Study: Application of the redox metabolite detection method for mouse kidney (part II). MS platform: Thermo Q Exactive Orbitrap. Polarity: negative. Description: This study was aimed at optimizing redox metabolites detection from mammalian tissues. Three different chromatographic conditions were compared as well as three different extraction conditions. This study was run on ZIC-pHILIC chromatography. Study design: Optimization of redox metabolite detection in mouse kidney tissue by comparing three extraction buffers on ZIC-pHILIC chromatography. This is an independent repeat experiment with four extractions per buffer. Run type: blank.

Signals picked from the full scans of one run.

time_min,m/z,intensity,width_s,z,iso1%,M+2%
2.05,265.148,4.0e6,3,1,20,-
2.05,116.934,3.7e6,6,-,-,-
2.05,325.184,2.2e6,4,1,21,-
2.05,311.169,1.9e6,3,1,19,-
2.05,119.035,1.8e6,9,-,-,-
2.05,143.035,1.7e6,10,-,-,-
2.05,339.200,1.7e6,3,1,19,-
2.05,73.029,1.3e6,15,-,-,-
2.05,95.980,1.3e6,6,-,-,-
2.05,101.061,1.3e6,9,-,-,-
2.05,89.024,1.2e6,35,-,-,-
2.05,76.970,1.2e6,7,-,-,-
2.05,110.025,1.2e6,9,-,-,-
2.05,112.040,9.8e5,6,-,-,-
2.05,514.284,8.1e5,3,-,-,-
2.05,126.056,7.3e5,6,-,-,-
2.05,96.977,7.3e5,7,-,-,-
2.05,161.077,7.0e5,7,-,-,-
2.05,160.077,6.7e5,31,-,-,-
2.05,200.585,6.5e5,6,-,-,-
2.05,162.893,5.8e5,6,-,-,-
2.05,96.960,5.5e5,6,-,-,-
2.05,155.035,5.2e5,6,-,-,-
2.05,154.051,5.2e5,10,-,-,-
2.05,244.012,4.9e5,3,-,-,-
2.05,109.041,4.8e5,6,-,-,-
2.05,128.035,4.8e5,6,-,-,-
2.05,105.019,4.7e5,7,-,-,-
2.08,177.092,6.3e6,15,1,12,-
2.08,260.129,5.6e6,34,1,14,-
2.08,255.233,5.4e6,34,1,19,3
2.08,152.072,5.0e6,35,1,8,4
2.08,140.072,4.2e6,35,1,9,-
2.08,330.171,3.5e6,12,1,17,3
2.08,171.066,3.5e6,35,1,10,10
2.08,281.248,3.5e6,13,-,-,-
2.08,238.108,3.4e6,23,1,17,6
2.08,170.997,3.4e6,35,-,-,-
2.08,307.166,3.2e6,12,1,14,3
2.08,193.050,2.1e6,35,-,-,-
2.08,283.264,2.0e6,17,1,21,-
2.08,258.113,2.0e6,34,1,20,-
2.08,325.156,1.9e6,18,-,-,-
2.08,328.155,1.8e6,13,-,-,-
2.08,175.076,1.8e6,10,-,-,-
2.08,206.047,1.7e6,9,-,-,-
2.08,304.167,1.3e6,34,-,-,-
2.08,210.113,1.3e6,15,-,-,-
2.08,381.203,1.2e6,13,1,23,-
2.08,143.071,1.2e6,35,-,-,-
2.08,129.056,1.0e6,35,-,-,-
2.08,279.233,9.8e5,4,1,15,-
2.08,276.124,9.5e5,15,1,14,-
2.08,261.113,9.2e5,25,-,-,-
2.08,242.103,9.1e5,32,-,-,-
2.08,172.958,8.2e5,6,-,-,-
2.08,120.548,8.0e5,7,-,-,-
2.08,186.077,7.5e5,35,-,-,-
2.08,199.097,7.0e5,34,-,-,-
2.08,196.098,7.0e5,10,-,-,-
2.08,237.134,6.9e5,6,-,-,-
2.08,300.120,6.2e5,3,-,-,-
2.08,167.054,5.9e5,9,-,-,-
2.08,206.592,5.5e5,9,-,-,-
2.08,342.171,5.2e5,6,1,24,-
2.08,205.050,4.9e5,15,-,-,-
2.08,193.087,4.7e5,34,-,-,-
2.10,219.114,1.7e6,34,-,-,-
2.10,100.986,8.4e5,34,-,-,-
2.10,123.902,8.3e5,28,-,-,-
2.10,221.129,5.5e5,19,-,-,-
2.10,147.030,5.1e5,34,-,-,-
2.12,201.077,5.3e5,34,-,-,-
2.14,262.145,4.4e6,16,1,18,2
2.15,219.175,3.4e6,32,-,-,-
2.15,157.087,5.8e5,35,-,-,-
2.17,91.022,1.7e6,19,-,-,-
2.17,261.149,9.3e5,31,-,-,-
2.17,249.149,5.7e5,32,-,-,-
2.17,326.159,4.8e5,19,-,-,-
2.20,239.059,7.6e5,24,-,-,-
2.20,185.112,6.7e5,34,-,-,-
2.25,171.102,5.5e5,34,-,-,-
2.25,235.170,4.5e5,31,-,-,-
2.27,184.061,6.2e5,31,-,-,-
2.29,239.140,4.0e7,20,1,13,1
2.29,87.045,5.9e6,12,-,-,-
2.29,475.256,2.5e6,18,1,31,-
2.29,448.212,9.8e5,32,-,-,-
2.29,386.182,8.3e5,24,-,-,-
2.29,300.145,6.7e5,32,-,-,-
2.29,225.124,5.9e5,23,-,-,-
2.29,187.061,4.9e5,34,-,-,-
2.29,161.046,4.8e5,34,-,-,-
2.31,397.198,2.2e6,32,1,20,5
2.31,344.150,7.3e5,23,-,-,-
2.32,199.170,1.7e6,35,-,-,-
2.32,133.066,8.2e5,32,-,-,-
2.32,275.129,7.6e5,20,-,-,-
2.32,311.161,6.8e5,32,-,-,-
2.32,367.188,6.6e5,32,-,-,-
2.32,189.077,6.2e5,31,-,-,-
2.32,183.103,5.1e5,34,-,-,-
2.32,240.124,4.9e5,32,-,-,-
2.34,85.029,2.5e7,15,-,-,-
2.34,167.058,3.5e6,34,1,12,6
2.34,171.139,1.5e6,32,1,13,-
2.34,220.179,6.4e5,32,-,-,-
2.37,111.020,6.6e6,6,-,-,-
2.37,214.108,5.5e5,34,-,-,-
2.42,87.045,8.0e6,7,-,-,-
2.42,137.941,1.7e6,15,-,-,-
2.44,135.945,4.4e6,10,-,-,-
2.47,111.020,7.8e6,6,-,-,-
2.47,157.123,3.3e6,32,1,12,-
2.47,129.092,7.5e5,35,-,-,-
2.47,115.040,7.2e5,35,-,-,-
2.47,166.047,5.0e5,31,-,-,-
2.49,91.022,2.0e6,12,-,-,-
2.49,93.035,5.4e5,34,-,-,-
2.51,85.029,3.1e7,12,-,-,-
2.51,143.108,2.6e6,34,-,-,-
2.51,115.076,1.1e6,34,-,-,-
2.51,133.087,5.1e5,31,-,-,-
2.56,157.051,1.8e6,35,1,9,-
2.71,88.988,1.0e6,7,-,-,-
2.74,135.945,1.9e8,4,-,-,-
2.74,137.940,7.3e7,4,-,-,-
2.74,85.029,6.4e7,6,1,4,-
2.74,94.981,2.4e7,7,-,-,-
2.74,102.056,1.9e7,4,1,4,-
2.74,87.045,1.7e7,7,-,-,-
2.74,111.020,1.5e7,7,1,5,1
2.74,139.938,1.1e7,4,-,-,-
2.74,112.985,3.7e6,6,-,-,-
2.74,131.036,2.9e6,6,-,-,-
2.74,116.934,2.9e6,6,-,-,-
2.74,133.945,2.2e6,6,-,-,-
2.74,119.035,2.1e6,9,-,-,-
2.74,265.148,2.1e6,4,1,18,7
2.74,76.970,1.6e6,7,-,-,-
2.74,311.169,1.3e6,4,1,16,12
2.74,110.025,1.3e6,7,-,-,-
2.74,325.184,1.3e6,4,1,29,-
2.74,95.980,1.2e6,7,1,11,-
2.74,73.029,1.2e6,38,-,-,-
2.74,112.040,1.2e6,6,-,-,-
2.74,120.548,1.1e6,7,-,-,-
2.74,129.056,1.1e6,34,-,-,-
2.74,126.056,9.7e5,6,-,-,-
2.74,238.108,7.9e5,10,-,-,-
2.74,175.076,7.6e5,7,-,-,-
2.74,137.036,7.3e5,6,-,-,-
2.74,339.200,7.0e5,4,1,21,-
2.74,206.592,6.8e5,6,-,-,-
2.74,200.585,5.5e5,7,-,-,-
2.74,172.958,5.5e5,7,-,-,-
2.74,514.284,4.8e5,3,-,-,-
2.74,88.004,4.6e5,6,-,-,-
2.74,71.014,4.6e5,10,-,-,-
2.76,258.113,1.4e6,11,1,23,-
2.76,237.124,1.2e8,23,-,-,-
2.76,154.087,8.3e7,12,1,9,-
2.76,169.098,1.5e7,13,-,-,-
2.76,152.072,5.5e6,10,1,10,4
2.76,177.092,4.5e6,9,1,11,-
2.76,140.072,3.7e6,10,1,9,-
2.76,171.066,3.2e6,34,1,8,16
2.76,260.129,3.0e6,10,1,15,-
2.76,143.108,2.9e6,37,1,8,-
2.76,157.051,2.4e6,15,-,-,-
2.76,165.041,2.0e6,10,1,11,-
2.76,193.051,1.9e6,12,-,-,-
2.76,143.035,1.9e6,13,-,-,-
2.76,171.139,1.1e6,37,-,-,-
2.76,185.082,1.1e6,28,-,-,-
2.76,239.131,9.6e5,16,1,15,-
2.76,161.077,8.4e5,7,-,-,-
2.76,186.077,7.9e5,16,-,-,-
2.76,300.145,7.2e5,18,-,-,-
2.76,210.114,7.0e5,12,-,-,-
2.76,115.040,6.9e5,38,-,-,-
2.76,227.092,6.4e5,20,1,19,-
2.76,246.057,5.4e5,9,-,-,-
2.76,173.587,5.3e5,7,-,-,-
2.76,130.931,5.2e5,6,-,-,-
2.78,91.022,1.8e6,13,-,-,-
2.78,223.109,1.4e6,34,-,-,-
2.78,239.140,1.3e6,19,-,-,-
2.78,219.114,9.7e5,12,1,18,-
2.78,314.161,6.3e5,10,1,18,-
2.78,166.047,4.6e5,6,-,-,-
2.81,123.902,6.6e5,34,-,-,-
2.81,129.092,6.6e5,37,-,-,-
2.83,248.973,2.5e6,18,-,-,-
2.83,397.198,2.4e6,18,1,20,-
2.83,304.167,1.1e6,19,-,-,-
2.83,448.212,9.3e5,23,-,-,-
2.83,311.161,5.9e5,6,1,15,-
2.83,166.061,5.2e5,18,-,-,-
